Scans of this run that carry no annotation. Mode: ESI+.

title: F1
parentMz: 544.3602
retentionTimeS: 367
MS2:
ion 103.055: 16
ion 104.107: 25
ion 125.098: 19
ion 181.088: 13
ion 184.075: 100
ion 185.080: 15
ion 209.077: 14
ion 220.939: 15
ion 221.131: 14
ion 247.161: 12
ion 256.911: 15
ion 275.160: 13
ion 277.141: 12
ion 280.918: 13
ion 291.227: 14
ion 317.132: 13
ion 340.396: 19
ion 353.035: 12
ion 387.142: 15
ion 436.825: 22
ion 505.105: 13
ion 525.287: 16
$$$$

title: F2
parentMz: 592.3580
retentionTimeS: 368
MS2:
ion 104.106: 9
ion 120.966: 5
ion 146.982: 100
ion 147.983: 8
ion 207.997: 21
ion 240.102: 7
ion 275.147: 5
ion 332.273: 5
ion 369.214: 12
ion 387.287: 47
ion 388.293: 13
ion 389.294: 5
ion 405.292: 8
ion 409.269: 50
ion 505.201: 9
ion 507.256: 5
ion 523.202: 5
ion 531.243: 11
ion 532.242: 10
ion 533.265: 63
ion 534.264: 21
ion 590.328: 6
$$$$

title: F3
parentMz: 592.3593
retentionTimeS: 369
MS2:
ion 104.105: 10
ion 121.104: 10
ion 135.123: 9
ion 146.981: 95
ion 161.096: 10
ion 184.074: 8
ion 207.997: 8
ion 234.902: 9
ion 275.048: 10
ion 285.227: 9
ion 324.134: 8
ion 351.130: 9
ion 387.287: 52
ion 388.291: 20
ion 409.269: 34
ion 505.232: 8
ion 526.208: 9
ion 531.247: 14
ion 531.276: 14
ion 533.262: 100
ion 534.274: 15
ion 535.268: 13
$$$$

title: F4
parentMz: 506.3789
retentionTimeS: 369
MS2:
ion 104.106: 84
ion 105.104: 12
ion 107.961: 11
ion 117.988: 10
ion 125.000: 13
ion 184.072: 100
ion 197.071: 12
ion 198.981: 11
ion 233.984: 11
ion 234.085: 11
ion 240.100: 12
ion 319.179: 11
ion 331.242: 12
ion 335.227: 12
ion 339.896: 13
ion 352.867: 12
ion 374.182: 11
ion 390.234: 12
ion 435.191: 14
ion 471.161: 12
ion 485.314: 12
ion 503.116: 13
$$$$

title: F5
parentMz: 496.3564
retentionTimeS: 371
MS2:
ion 112.065: 15
ion 122.067: 10
ion 135.000: 10
ion 138.060: 11
ion 163.108: 13
ion 184.073: 100
ion 185.064: 13
ion 225.048: 13
ion 228.122: 15
ion 239.065: 10
ion 249.173: 10
ion 266.913: 14
ion 279.145: 10
ion 281.171: 12
ion 281.945: 11
ion 312.917: 12
ion 323.675: 10
ion 403.199: 10
ion 420.683: 18
ion 420.814: 10
ion 441.198: 11
ion 470.250: 10
$$$$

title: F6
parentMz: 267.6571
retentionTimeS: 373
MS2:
ion 97.107: 16
ion 104.106: 29
ion 112.013: 16
ion 112.990: 83
ion 121.017: 20
ion 125.000: 21
ion 130.029: 17
ion 134.026: 17
ion 136.930: 25
ion 148.037: 18
ion 162.948: 49
ion 163.015: 19
ion 180.959: 23
ion 184.071: 100
ion 189.120: 16
ion 191.190: 16
ion 192.956: 25
ion 198.969: 18
ion 201.126: 17
ion 205.145: 18
ion 210.964: 34
ion 222.999: 22
$$$$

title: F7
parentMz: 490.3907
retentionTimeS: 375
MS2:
ion 99.038: 9
ion 104.107: 100
ion 105.103: 10
ion 132.101: 39
ion 133.106: 7
ion 140.881: 7
ion 151.143: 7
ion 176.994: 7
ion 178.106: 18
ion 217.209: 8
ion 220.120: 10
ion 253.147: 8
ion 261.145: 7
ion 276.088: 7
ion 283.277: 8
ion 295.156: 7
ion 296.971: 8
ion 319.201: 10
ion 341.020: 7
ion 367.032: 7
ion 471.684: 8
ion 487.313: 8
$$$$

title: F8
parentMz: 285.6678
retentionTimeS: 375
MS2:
ion 98.098: 50
ion 104.104: 62
ion 112.993: 38
ion 131.000: 40
ion 134.068: 40
ion 149.134: 68
ion 157.057: 37
ion 163.108: 42
ion 167.045: 43
ion 180.959: 52
ion 184.072: 59
ion 191.016: 46
ion 192.960: 100
ion 203.952: 46
ion 210.963: 83
ion 212.980: 37
ion 224.111: 43
ion 236.983: 55
ion 241.110: 40
ion 248.204: 38
ion 262.931: 48
ion 265.135: 46
$$$$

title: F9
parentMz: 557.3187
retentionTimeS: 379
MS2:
ion 93.068: 5
ion 95.086: 5
ion 96.086: 5
ion 109.098: 9
ion 123.117: 12
ion 137.131: 6
ion 139.117: 5
ion 165.162: 12
ion 184.074: 8
ion 192.999: 7
ion 204.046: 5
ion 217.077: 5
ion 221.226: 8
ion 239.238: 75
ion 240.241: 7
ion 245.000: 11
ion 257.247: 22
ion 295.201: 7
ion 313.204: 8
ion 313.273: 100
ion 314.277: 25
ion 456.533: 6
$$$$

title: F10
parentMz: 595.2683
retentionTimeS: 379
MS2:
ion 124.991: 63
ion 172.096: 25
ion 182.991: 24
ion 191.069: 29
ion 204.948: 29
ion 221.116: 28
ion 246.958: 26
ion 247.173: 28
ion 264.967: 64
ion 278.186: 24
ion 282.980: 100
ion 283.982: 28
ion 286.930: 24
ion 300.994: 53
ion 313.205: 32
ion 331.210: 35
ion 375.028: 41
ion 428.652: 26
ion 457.273: 24
ion 475.751: 27
ion 535.277: 24
ion 593.355: 28
$$$$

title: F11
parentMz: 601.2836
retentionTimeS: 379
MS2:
ion 104.108: 57
ion 144.069: 60
ion 145.009: 69
ion 155.029: 72
ion 163.108: 59
ion 182.994: 63
ion 198.967: 68
ion 201.160: 63
ion 203.044: 57
ion 212.162: 76
ion 246.967: 62
ion 275.200: 66
ion 288.037: 100
ion 301.018: 58
ion 347.215: 61
ion 363.256: 69
ion 366.872: 59
ion 448.237: 62
ion 532.761: 83
ion 539.207: 62
ion 545.283: 66
ion 567.794: 68
$$$$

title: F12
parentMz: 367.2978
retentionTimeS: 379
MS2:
ion 95.084: 29
ion 105.067: 42
ion 107.084: 40
ion 109.098: 52
ion 121.065: 29
ion 123.082: 29
ion 123.118: 34
ion 133.101: 49
ion 137.130: 40
ion 145.103: 29
ion 153.128: 55
ion 165.160: 36
ion 175.146: 41
ion 179.142: 100
ion 180.149: 30
ion 181.123: 38
ion 193.195: 30
ion 293.214: 45
ion 293.279: 34
ion 303.267: 77
ion 331.259: 41
ion 349.274: 29
$$$$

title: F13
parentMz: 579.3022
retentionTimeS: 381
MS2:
ion 149.048: 26
ion 172.992: 26
ion 184.110: 43
ion 189.198: 28
ion 192.061: 26
ion 204.050: 28
ion 231.037: 29
ion 249.054: 58
ion 264.016: 25
ion 295.244: 26
ion 322.078: 28
ion 349.298: 26
ion 353.336: 100
ion 391.379: 43
ion 405.410: 38
ion 433.278: 26
ion 453.365: 28
ion 457.314: 29
ion 502.280: 34
ion 532.822: 27
ion 576.504: 34
ion 577.472: 38
$$$$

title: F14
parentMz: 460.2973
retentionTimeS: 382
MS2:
ion 120.988: 8
ion 146.024: 11
ion 177.025: 72
ion 178.030: 5
ion 192.994: 5
ion 195.040: 15
ion 211.011: 7
ion 252.966: 4
ion 266.331: 4
ion 284.346: 5
ion 337.336: 13
ion 338.345: 7
ion 364.339: 3
ion 399.299: 5
ion 400.316: 3
ion 415.273: 5
ion 417.316: 100
ion 418.322: 30
ion 419.323: 12
ion 434.283: 6
ion 451.301: 4
ion 452.299: 5
$$$$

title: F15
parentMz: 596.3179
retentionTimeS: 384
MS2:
ion 110.039: 4
ion 120.965: 9
ion 121.057: 4
ion 122.105: 6
ion 123.122: 4
ion 145.102: 7
ion 146.980: 42
ion 163.112: 4
ion 184.071: 7
ion 207.998: 100
ion 210.008: 4
ion 282.035: 7
ion 282.980: 4
ion 309.168: 4
ion 389.304: 49
ion 390.310: 16
ion 411.289: 7
ion 508.216: 6
ion 509.264: 7
ion 510.256: 7
ion 535.281: 13
ion 536.290: 4
$$$$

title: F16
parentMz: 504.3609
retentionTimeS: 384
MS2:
ion 104.108: 19
ion 106.063: 17
ion 124.073: 9
ion 124.999: 8
ion 151.150: 9
ion 219.986: 8
ion 220.075: 9
ion 223.001: 8
ion 226.987: 10
ion 261.218: 8
ion 266.282: 9
ion 294.899: 8
ion 333.174: 9
ion 340.134: 9
ion 347.180: 10
ion 420.283: 14
ion 441.662: 10
ion 443.239: 10
ion 445.266: 100
ion 446.265: 26
ion 487.301: 13
ion 500.654: 10
$$$$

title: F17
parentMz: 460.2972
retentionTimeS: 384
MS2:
ion 89.028: 7
ion 120.966: 11
ion 140.142: 6
ion 145.998: 11
ion 158.978: 6
ion 176.992: 46
ion 177.995: 7
ion 195.004: 12
ion 233.160: 6
ion 267.294: 7
ion 273.913: 7
ion 303.110: 7
ion 320.148: 6
ion 338.278: 14
ion 357.100: 6
ion 360.190: 7
ion 388.188: 7
ion 399.227: 15
ion 417.183: 6
ion 417.236: 100
ion 418.244: 29
ion 458.222: 6
$$$$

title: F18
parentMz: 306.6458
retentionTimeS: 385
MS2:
ion 107.090: 20
ion 112.989: 30
ion 123.078: 32
ion 124.999: 53
ion 136.932: 100
ion 149.090: 19
ion 154.944: 34
ion 170.996: 20
ion 184.073: 56
ion 192.959: 61
ion 196.978: 23
ion 197.076: 20
ion 210.967: 41
ion 212.965: 19
ion 228.977: 31
ion 229.977: 23
ion 234.834: 19
ion 240.100: 57
ion 246.089: 20
ion 270.006: 19
ion 274.147: 24
ion 297.156: 20
$$$$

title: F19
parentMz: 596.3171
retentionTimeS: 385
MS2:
ion 104.106: 8
ion 109.099: 8
ion 120.965: 34
ion 146.982: 27
ion 166.159: 9
ion 184.072: 16
ion 207.997: 100
ion 246.957: 10
ion 297.256: 7
ion 321.256: 7
ion 369.231: 13
ion 371.227: 12
ion 389.304: 36
ion 390.306: 11
ion 403.199: 8
ion 411.286: 27
ion 509.266: 12
ion 535.282: 21
ion 536.292: 10
ion 592.836: 8
ion 594.368: 16
ion 596.309: 9
$$$$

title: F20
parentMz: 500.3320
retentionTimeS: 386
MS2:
ion 106.065: 100
ion 107.068: 7
ion 109.101: 6
ion 124.076: 84
ion 125.002: 25
ion 125.080: 9
ion 153.055: 7
ion 181.023: 35
ion 184.073: 6
ion 186.030: 24
ion 204.042: 94
ion 205.044: 13
ion 219.208: 6
ion 252.119: 6
ion 260.066: 35
ion 261.068: 11
ion 336.197: 6
ion 345.130: 6
ion 350.091: 6
ion 352.885: 6
ion 445.278: 8
ion 497.259: 6
$$$$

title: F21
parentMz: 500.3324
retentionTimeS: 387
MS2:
ion 95.088: 10
ion 104.106: 9
ion 106.064: 85
ion 109.099: 10
ion 111.117: 9
ion 124.074: 88
ion 125.000: 30
ion 125.080: 10
ion 126.005: 10
ion 126.081: 15
ion 181.025: 44
ion 181.125: 11
ion 184.073: 10
ion 186.031: 11
ion 193.083: 9
ion 204.042: 100
ion 205.050: 12
ion 260.067: 31
ion 261.076: 9
ion 349.045: 10
ion 421.962: 11
ion 482.293: 14
$$$$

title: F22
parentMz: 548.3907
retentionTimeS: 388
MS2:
ion 104.106: 9
ion 124.074: 5
ion 125.000: 12
ion 184.073: 100
ion 184.137: 7
ion 185.040: 5
ion 185.078: 17
ion 193.087: 6
ion 286.064: 6
ion 315.281: 6
ion 339.199: 6
ion 390.304: 6
ion 395.207: 6
ion 406.234: 7
ion 447.226: 7
ion 449.286: 6
ion 471.299: 6
ion 477.024: 7
ion 483.264: 6
ion 487.319: 6
ion 508.207: 6
ion 546.668: 7
$$$$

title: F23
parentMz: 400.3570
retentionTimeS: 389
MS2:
ion 97.060: 16
ion 97.101: 15
ion 109.100: 13
ion 117.066: 16
ion 119.086: 16
ion 120.083: 14
ion 129.055: 14
ion 144.101: 100
ion 147.085: 17
ion 152.150: 13
ion 159.112: 13
ion 162.113: 13
ion 172.956: 17
ion 187.155: 15
ion 212.226: 14
ion 215.065: 18
ion 242.927: 15
ion 249.076: 13
ion 341.265: 27
ion 355.031: 13
ion 357.115: 15
ion 362.180: 13
$$$$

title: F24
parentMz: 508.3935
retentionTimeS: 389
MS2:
ion 104.106: 100
ion 106.106: 21
ion 125.000: 21
ion 135.118: 19
ion 177.130: 19
ion 184.073: 35
ion 207.131: 17
ion 227.041: 31
ion 255.948: 17
ion 261.746: 25
ion 308.316: 17
ion 309.166: 19
ion 321.235: 20
ion 329.231: 18
ion 371.231: 20
ion 385.929: 21
ion 396.708: 20
ion 406.788: 19
ion 446.277: 22
ion 479.248: 19
ion 491.366: 18
ion 506.313: 17
$$$$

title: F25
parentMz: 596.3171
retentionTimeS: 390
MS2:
ion 108.089: 13
ion 128.031: 13
ion 133.102: 13
ion 135.111: 16
ion 146.983: 13
ion 173.137: 15
ion 184.075: 13
ion 189.995: 12
ion 207.997: 29
ion 248.207: 13
ion 283.033: 13
ion 389.308: 32
ion 390.312: 13
ion 429.290: 11
ion 491.253: 33
ion 492.217: 13
ion 492.250: 19
ion 509.262: 100
ion 509.376: 12
ion 510.267: 36
ion 515.312: 12
ion 535.270: 31
$$$$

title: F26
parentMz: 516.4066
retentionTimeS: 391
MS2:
ion 104.105: 100
ion 105.110: 17
ion 111.081: 24
ion 122.062: 23
ion 127.035: 18
ion 132.108: 22
ion 140.079: 19
ion 169.081: 17
ion 181.028: 18
ion 191.099: 20
ion 248.903: 22
ion 253.062: 22
ion 266.283: 18
ion 296.056: 20
ion 303.086: 21
ion 319.269: 20
ion 330.847: 23
ion 356.822: 18
ion 373.166: 19
ion 375.179: 22
ion 391.186: 21
ion 459.254: 24
$$$$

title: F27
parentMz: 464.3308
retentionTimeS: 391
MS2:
ion 107.086: 10
ion 111.096: 8
ion 132.987: 7
ion 135.001: 10
ion 152.142: 9
ion 155.009: 10
ion 197.110: 8
ion 225.150: 10
ion 235.030: 7
ion 280.915: 9
ion 292.301: 100
ion 293.302: 14
ion 310.309: 21
ion 311.312: 14
ion 335.818: 8
ion 388.856: 9
ion 390.273: 29
ion 391.272: 8
ion 403.220: 10
ion 408.323: 8
ion 444.294: 9
ion 447.298: 14
$$$$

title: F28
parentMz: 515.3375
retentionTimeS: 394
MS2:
ion 104.090: 39
ion 104.106: 100
ion 113.061: 45
ion 132.985: 47
ion 159.091: 48
ion 160.990: 39
ion 179.012: 39
ion 179.180: 59
ion 203.055: 46
ion 251.093: 44
ion 267.030: 41
ion 275.087: 65
ion 288.161: 54
ion 295.142: 48
ion 374.189: 47
ion 377.128: 54
ion 386.234: 41
ion 389.141: 52
ion 402.093: 54
ion 451.207: 39
ion 462.253: 46
ion 489.056: 39
$$$$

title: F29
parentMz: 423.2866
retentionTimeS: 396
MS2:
ion 115.072: 11
ion 131.087: 11
ion 136.934: 10
ion 149.017: 13
ion 188.115: 10
ion 217.121: 12
ion 259.963: 10
ion 279.079: 12
ion 283.251: 13
ion 286.856: 10
ion 287.058: 10
ion 288.091: 13
ion 335.184: 26
ion 337.179: 10
ion 359.202: 12
ion 387.225: 10
ion 389.264: 100
ion 390.274: 27
ion 391.273: 10
ion 405.224: 19
ion 421.253: 14
ion 421.320: 11
$$$$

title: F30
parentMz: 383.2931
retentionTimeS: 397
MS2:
ion 95.084: 26
ion 97.068: 16
ion 111.043: 32
ion 112.986: 16
ion 119.089: 18
ion 123.087: 16
ion 125.058: 60
ion 135.082: 24
ion 135.118: 33
ion 137.059: 100
ion 138.062: 50
ion 141.129: 17
ion 161.105: 20
ion 163.113: 17
ion 179.143: 67
ion 181.122: 93
ion 182.131: 58
ion 249.182: 34
ion 263.195: 18
ion 293.210: 23
ion 324.389: 19
ion 333.237: 22
$$$$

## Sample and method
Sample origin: Acropora yongei
Acquired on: maXis
Extract: 70% methanol
Material: coral tissue extract
Method: C18 UPLC, positive ESI, maXis Q-TOF
Data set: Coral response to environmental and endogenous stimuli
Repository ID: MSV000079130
